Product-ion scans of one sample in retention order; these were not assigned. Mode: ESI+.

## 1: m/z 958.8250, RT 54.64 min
941.905 18
940.905 100
927.858 11
926.981 19
922.842 12
909.668 11
900.981 9
899.133 16
847.788 17
846.731 10
773.672 30
772.552 73
631.594 13
603.583 12
390.275 11
383.190 15
382.206 14
349.219 9

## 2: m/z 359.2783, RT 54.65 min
342.242 20
341.170 35
331.356 3
323.322 6
313.138 8
275.205 5
247.134 100
233.218 6
201.198 3
191.919 3
187.189 4
177.185 5
171.088 4
149.184 5
135.034 72
117.040 11
113.107 3
91.993 3

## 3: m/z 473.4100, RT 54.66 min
456.545 4
455.526 16
417.280 23
361.287 100
360.309 65
359.248 17
356.426 2
343.176 5
342.406 85
249.195 15
248.113 23
247.053 15
202.233 3
201.164 4
137.041 8
136.010 8
134.973 26
132.073 40

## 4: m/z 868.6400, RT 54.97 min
851.781 23
850.742 64
836.790 98
810.693 70
809.600 44
808.652 27
783.761 27
782.806 15
737.751 9
685.538 16
683.719 78
682.934 26
655.802 9
627.686 14
613.705 100
601.477 12
308.226 18
246.131 42

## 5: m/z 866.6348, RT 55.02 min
849.626 2
848.892 4
831.785 2
808.682 100
749.287 3
735.800 10
734.590 6
725.746 4
724.318 2
721.772 4
681.789 46
680.617 2
625.741 4
611.655 2
610.733 2
307.358 7
305.281 4
215.101 2

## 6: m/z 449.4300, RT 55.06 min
431.487 100
403.486 17
393.416 16
379.397 18
365.383 28
351.382 19
337.333 17
323.281 28
309.273 29
295.267 21
291.231 10
281.256 26
267.237 23
253.221 19
239.208 15
225.171 16
211.154 12
197.122 10

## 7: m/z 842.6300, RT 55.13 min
824.889 7
784.860 5
783.667 19
783.058 3
701.676 2
659.618 3
657.699 100
656.744 18
655.680 12
184.059 4

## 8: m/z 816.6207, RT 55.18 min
799.889 2
798.692 6
758.769 20
757.665 5
675.705 59
632.682 3
631.667 100
630.677 10
629.679 7
184.017 7

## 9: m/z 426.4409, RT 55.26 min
417.939 3
409.453 100
408.463 82
391.464 9
384.266 8
382.277 6
381.357 3
380.438 5
365.840 4
353.351 4
338.667 4
329.245 3
311.345 4
301.312 3
260.008 6
259.242 51
207.264 3
155.136 3

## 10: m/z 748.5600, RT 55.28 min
730.664 22
624.649 3
390.353 100
388.332 13
362.314 3
361.320 3
359.314 25
186.087 4
185.051 13
184.071 38

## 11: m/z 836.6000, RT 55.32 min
749.611 3
738.697 3
651.659 15
262.113 3
186.088 9
184.990 25
184.029 100

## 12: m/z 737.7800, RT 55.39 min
677.329 3
485.266 4
392.672 3
388.294 11
387.287 6
370.394 34
369.390 63
368.388 31
259.909 3
208.195 3
186.076 11
185.076 20
184.073 100
179.943 3
162.955 7
140.915 3
95.949 3

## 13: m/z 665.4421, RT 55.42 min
663.856 5
646.736 8
600.125 5
571.497 5
497.271 23
496.267 13
457.098 5
455.810 6
352.392 24
309.278 17
251.951 5
185.075 13
184.073 100
172.145 5
135.120 5
111.877 5
109.101 7
95.086 7

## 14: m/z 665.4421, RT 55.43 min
648.638 29
647.633 73
646.669 24
630.654 19
629.746 10
609.467 100
608.491 60
607.545 27
606.621 6
604.740 7
580.687 5
553.452 8
552.471 11
459.342 8
371.049 7
310.279 5
309.370 11
184.020 20

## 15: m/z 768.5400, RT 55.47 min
768.548 3
709.474 13
627.523 6
585.483 54
563.501 43
185.076 4
184.073 46
146.981 100
109.101 2
95.085 4

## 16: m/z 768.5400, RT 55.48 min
709.599 51
628.408 3
627.640 100
626.706 20
625.673 9
585.610 8
184.032 2

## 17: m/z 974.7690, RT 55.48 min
607.389 8
551.326 47
495.264 100
439.201 41
383.139 4
368.387 7
310.281 5
309.277 8
282.250 7
281.245 9

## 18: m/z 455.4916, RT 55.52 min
423.473 2
420.439 17
399.390 10
397.472 5
395.480 100
218.131 5
203.208 3
187.164 6

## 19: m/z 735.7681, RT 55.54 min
694.883 2
668.599 2
647.929 2
625.485 2
609.463 2
539.363 3
521.426 2
405.700 2
387.289 12
376.250 3
369.391 100
368.388 94
361.273 5
278.322 2
186.077 8
185.076 5
184.073 42
128.092 3

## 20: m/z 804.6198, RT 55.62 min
745.475 6
621.483 33
599.501 6
313.271 2
193.036 3
184.073 100
179.982 5
146.981 17
125.000 2

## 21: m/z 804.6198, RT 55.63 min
787.799 3
786.795 4
761.527 32
746.260 6
745.554 100
681.540 2
663.633 20
649.683 5
621.616 16
619.635 8
605.737 12
184.013 12

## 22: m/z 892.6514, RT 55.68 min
709.431 8
701.500 6
680.243 5
629.373 5
484.673 5
470.105 5
325.787 5
283.261 11
265.093 11
261.229 5
255.231 24
233.196 5
227.199 16
185.075 7
184.072 100
152.932 5
149.126 5
102.110 5

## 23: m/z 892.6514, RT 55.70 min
875.775 17
874.890 100
860.797 12
834.843 39
833.644 8
832.849 10
808.674 7
771.727 9
761.688 40
760.683 17
747.736 41
746.844 12
709.604 7
707.830 61
637.720 19
636.704 10
550.750 15
549.716 11

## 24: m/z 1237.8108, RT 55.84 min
1219.944 100
1205.941 41
1202.941 35
1178.552 43
1138.271 30
1096.299 24
1024.947 27
997.872 23
918.878 35
914.776 71
853.984 58
845.911 29
830.134 36
784.821 87
611.512 29
587.976 79
431.468 24
309.286 47

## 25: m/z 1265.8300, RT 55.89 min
1249.055 14
1248.180 16
1175.909 5
1167.717 5
1135.727 5
1032.025 5
959.090 6
897.732 4
784.892 4
779.916 6
745.753 4
733.939 4
728.782 4
636.448 4
504.336 5
395.472 5
310.317 43
309.243 100

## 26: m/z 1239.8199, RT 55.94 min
1222.110 100
1207.975 24
1202.976 20
1166.182 24
1150.227 24
1037.042 22
970.632 31
935.703 17
933.161 17
923.106 16
848.031 39
813.797 16
784.763 33
772.022 21
730.621 18
715.791 17
604.842 21
441.509 29

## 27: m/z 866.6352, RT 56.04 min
849.751 5
848.780 31
834.764 8
808.718 12
806.800 7
749.804 6
735.749 13
725.668 5
681.690 100
611.652 83
610.663 26
609.639 10
506.533 9
505.515 9
504.547 8
480.496 10
479.488 6
478.482 8

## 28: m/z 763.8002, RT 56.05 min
382.403 15
186.077 6
185.076 17
184.072 100
164.008 2
124.999 5

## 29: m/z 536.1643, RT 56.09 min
503.105 3
415.035 49
359.028 16
355.069 3
344.975 22
341.017 9
326.965 5
299.061 100
281.050 61
239.094 7
225.042 4
223.063 11
221.084 11
167.055 16
149.044 53
147.065 3

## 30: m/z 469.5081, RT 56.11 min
451.467 24
329.172 100
323.032 16
243.856 16
217.157 16
217.120 32
184.074 30
171.005 20
164.894 18
164.046 14

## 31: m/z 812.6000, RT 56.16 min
753.593 23
725.625 8
714.760 5
628.267 3
627.636 100
605.681 9
341.406 2
208.003 6
186.038 9
185.051 26
184.062 91

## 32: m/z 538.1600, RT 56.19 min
505.104 16
417.033 97
416.036 16
415.034 13
361.025 21
346.973 19
343.015 10
301.058 100
300.061 42
299.061 84
283.047 54
282.050 22
281.050 52
223.064 13
221.083 11
167.055 20
151.041 21
149.044 73

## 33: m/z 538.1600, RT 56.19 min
521.825 3
521.159 100
505.203 33
504.368 3
283.097 10
282.084 4
281.075 7

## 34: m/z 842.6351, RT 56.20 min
824.886 11
810.858 6
784.810 9
783.655 26
782.747 4
702.651 5
701.688 88
659.723 3
658.339 5
657.688 100
656.782 11
655.776 9
587.710 4
576.665 5
311.355 3
283.309 3
227.288 4
184.114 2

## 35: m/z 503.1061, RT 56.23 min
415.035 45
359.027 23
344.975 45
341.016 11
326.964 11
299.061 87
281.050 50
239.094 11
233.116 3
221.083 19
167.055 30
149.044 100
147.065 6

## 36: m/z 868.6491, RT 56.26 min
851.877 7
850.775 13
836.747 4
819.746 5
810.879 11
809.759 14
808.812 4
727.741 11
683.772 14
627.732 7
613.749 9
612.950 7
611.652 2
439.489 2
307.301 100
262.172 2
184.109 2

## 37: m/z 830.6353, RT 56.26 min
771.489 15
647.498 100
625.516 17
341.303 3
248.093 3
247.092 9
246.088 21
184.073 45
146.981 52

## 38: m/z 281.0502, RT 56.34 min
267.153 20
264.094 9
262.322 19
245.309 22
239.290 15
227.034 9
207.152 100
206.183 83
203.214 26
181.212 16
169.163 25
166.044 14
163.154 7
161.187 25
154.156 7
151.164 17
140.104 10
123.157 11

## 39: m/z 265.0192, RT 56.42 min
248.245 7
247.238 100
246.254 3
223.202 5
209.259 6
207.969 7
207.191 5
206.214 5
205.206 7
195.212 3
191.231 7
181.198 2
167.204 4
149.081 4
135.169 3
133.168 28
125.109 2
75.074 2

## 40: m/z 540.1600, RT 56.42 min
419.031 60
418.033 21
417.033 19
348.970 14
346.974 17
303.055 39
302.059 35
301.058 100
300.062 26
299.061 27
285.045 19
284.048 20
283.047 58
281.050 17
167.055 17
151.041 40
150.044 15
149.044 56

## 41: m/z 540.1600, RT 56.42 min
523.793 3
523.172 100
521.842 7
507.200 34
506.356 4
285.110 4
284.103 4
283.072 9
282.138 3
281.082 2

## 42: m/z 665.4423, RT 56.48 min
648.760 18
647.706 79
646.656 26
630.671 32
629.753 10
609.505 100
608.575 33
607.487 23
553.501 10
552.481 6
536.409 9
535.620 16
534.750 8
310.328 26
309.331 99
283.219 13
281.335 19
184.116 12

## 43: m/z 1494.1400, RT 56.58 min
1435.260 6
943.757 7
917.804 6
774.718 14
761.680 7
760.701 100
759.765 9
758.707 6
748.720 15
736.676 2
735.695 10
734.685 98

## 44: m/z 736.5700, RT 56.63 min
186.077 11
185.076 26
184.073 100
125.000 3

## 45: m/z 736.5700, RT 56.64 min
186.017 11
184.993 27
183.999 100

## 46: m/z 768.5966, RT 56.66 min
710.569 7
709.590 5
628.633 67
627.709 5
185.005 11
184.042 100

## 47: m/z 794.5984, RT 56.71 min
735.631 32
653.668 12
611.654 5
283.280 2
185.048 7
184.068 100

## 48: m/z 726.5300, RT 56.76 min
708.689 43
707.650 23
667.646 5
585.701 2
366.346 46
365.333 100
364.343 74
363.383 17
362.356 29
361.332 17

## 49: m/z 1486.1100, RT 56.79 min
1426.411 8
794.762 10
782.728 15
781.891 7
768.862 38
767.844 9
766.762 10
765.940 10
762.796 75
761.751 100
760.767 64
751.811 8
732.742 11
726.736 7
724.637 13
719.673 18
718.799 61
627.801 12

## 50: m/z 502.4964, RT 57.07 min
484.515 2
376.402 11
264.994 7
264.328 100
247.262 2
236.252 5

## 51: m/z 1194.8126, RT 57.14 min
953.679 14
953.027 5
899.783 9
897.592 45
896.739 14
843.678 12
842.450 3
841.406 90
840.264 10
787.651 12
786.154 5
785.317 100
731.511 51
729.351 64
727.895 4
675.456 36
619.471 21
563.347 14

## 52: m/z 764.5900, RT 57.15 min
187.081 10
186.077 44
185.076 43
184.073 100
124.999 3

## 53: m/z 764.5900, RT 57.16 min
746.732 4
721.752 6
705.757 3
623.700 5
378.421 3
187.068 8
186.090 45
185.061 42
184.090 100

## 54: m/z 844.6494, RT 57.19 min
827.879 7
826.842 14
805.825 4
786.729 53
785.703 42
785.080 8
703.697 100
659.772 23
658.641 4
604.825 3
603.764 4
589.718 6
505.487 3
491.661 3
478.488 3
309.339 6
281.233 5
184.061 9

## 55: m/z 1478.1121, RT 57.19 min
1419.426 6
943.855 10
901.855 6
774.689 12
762.952 2
761.714 8
760.693 100
744.594 6
734.553 3
732.808 7
718.687 94
717.770 8
716.801 7

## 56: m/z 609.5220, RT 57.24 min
592.564 8
591.693 35
590.761 32
577.179 4
553.522 8
371.090 6
355.086 100
352.437 8
305.284 8
281.051 6
279.261 18

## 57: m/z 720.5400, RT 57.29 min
580.270 3
579.614 100
578.656 20
577.659 10
185.084 3
184.030 28

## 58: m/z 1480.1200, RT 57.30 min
1421.411 13
1420.500 7
945.902 7
944.966 9
943.900 9
775.920 16
774.794 21
762.728 45
761.744 79
760.712 88
760.037 6
735.790 6
734.786 33
733.770 12
720.724 58
719.736 100
718.728 91
577.656 17

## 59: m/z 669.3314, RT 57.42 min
652.280 100
650.918 12
538.743 2
340.065 32
295.940 3
295.294 90
277.297 11

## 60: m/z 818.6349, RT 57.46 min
800.806 9
775.730 5
761.557 4
760.737 51
759.671 15
758.866 3
677.660 100
633.691 25
563.581 5
552.438 8
479.732 2
255.299 6
185.015 3
184.078 59

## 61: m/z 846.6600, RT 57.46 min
677.810 2
663.523 4
591.533 61
311.284 4
310.281 14
309.278 12
283.253 5
282.250 14
281.246 16
265.252 3
246.086 4
196.071 5
184.073 100
158.117 10
149.134 2
109.101 4
97.101 4
95.085 4

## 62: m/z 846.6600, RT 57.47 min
828.866 9
814.668 3
788.831 4
787.747 14
786.890 3
761.782 3
705.783 13
663.589 3
661.767 19
592.312 3
591.612 100
310.325 4
309.269 4
283.303 2
282.265 4
281.224 4
256.159 5
184.073 3

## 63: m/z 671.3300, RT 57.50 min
654.391 100
653.654 34
652.453 7
342.044 15
341.076 7
340.060 10
297.361 24
296.301 21
295.295 51
278.330 4

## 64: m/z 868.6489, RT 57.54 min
851.907 5
850.866 30
810.777 45
809.774 8
808.680 6
770.763 4
737.710 7
727.778 18
683.732 100
627.742 5
613.756 26
612.744 9
586.587 5
508.516 5
504.545 6
482.438 14
479.478 9
246.170 8

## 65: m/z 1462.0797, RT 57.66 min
1434.027 4
1230.343 4
1185.203 5
1159.594 8
1113.301 4
963.986 4
956.080 4
856.086 4
603.532 100
577.515 88
513.474 3
409.752 4
372.246 3
308.064 5
265.251 13
187.942 4
184.072 25
90.869 4

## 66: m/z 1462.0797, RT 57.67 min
744.702 63
743.987 7
718.575 42
603.641 100
577.609 68

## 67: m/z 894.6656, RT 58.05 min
877.864 9
876.772 61
858.932 10
836.751 48
835.788 15
810.733 8
777.904 8
773.769 10
763.701 100
762.741 45
761.671 13
753.781 20
711.722 8
709.733 33
639.704 66
638.685 9
605.687 10
507.477 11

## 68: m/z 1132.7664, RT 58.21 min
1115.138 35
1101.277 33
1086.469 26
1075.312 25
1021.087 53
1003.087 16
992.243 19
958.861 17
944.951 16
876.720 21
848.602 16
838.976 14
764.470 14
751.391 15
576.367 16
528.526 20
506.528 14
309.370 100

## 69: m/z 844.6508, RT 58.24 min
827.933 6
826.869 35
826.121 7
813.003 5
799.217 7
786.750 98
785.723 17
784.879 5
703.770 44
659.874 100
658.801 4
589.773 8
533.750 4
309.376 5
307.368 3
283.773 4
281.245 6
184.125 15

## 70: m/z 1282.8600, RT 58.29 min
1265.235 100
1248.316 28
1236.043 26
1233.420 34
1225.175 39
1224.034 33
1223.092 37
1046.818 41
1025.821 26
996.907 57
992.018 98
990.969 58
891.016 30
793.730 24
745.766 23
734.655 36
646.562 25
516.520 32

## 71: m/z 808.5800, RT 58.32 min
808.581 13
749.507 18
625.515 26
603.533 8
184.073 100
146.981 19

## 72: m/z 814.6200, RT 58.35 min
796.832 3
771.694 6
755.677 10
673.645 5
629.716 4
186.058 11
185.052 25
184.075 100

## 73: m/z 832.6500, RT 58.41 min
773.505 5
649.513 55
627.533 9
489.236 3
341.304 6
184.073 100
146.981 45
124.999 4

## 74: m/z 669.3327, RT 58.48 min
652.256 100
650.832 21
613.563 7
552.857 3
452.555 2
340.011 23
311.343 4
295.307 66
284.311 4

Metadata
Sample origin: Homo sapiens
MS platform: LTQ Orbitrap Velos
Study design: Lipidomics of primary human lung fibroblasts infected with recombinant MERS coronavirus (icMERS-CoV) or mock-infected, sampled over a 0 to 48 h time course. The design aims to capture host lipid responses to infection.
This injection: treatment: mock infection (control); material: primary lung fibroblasts; method: lipidomics LC-MS/MS, HSST3 column, positive mode; time: 12 h
Title: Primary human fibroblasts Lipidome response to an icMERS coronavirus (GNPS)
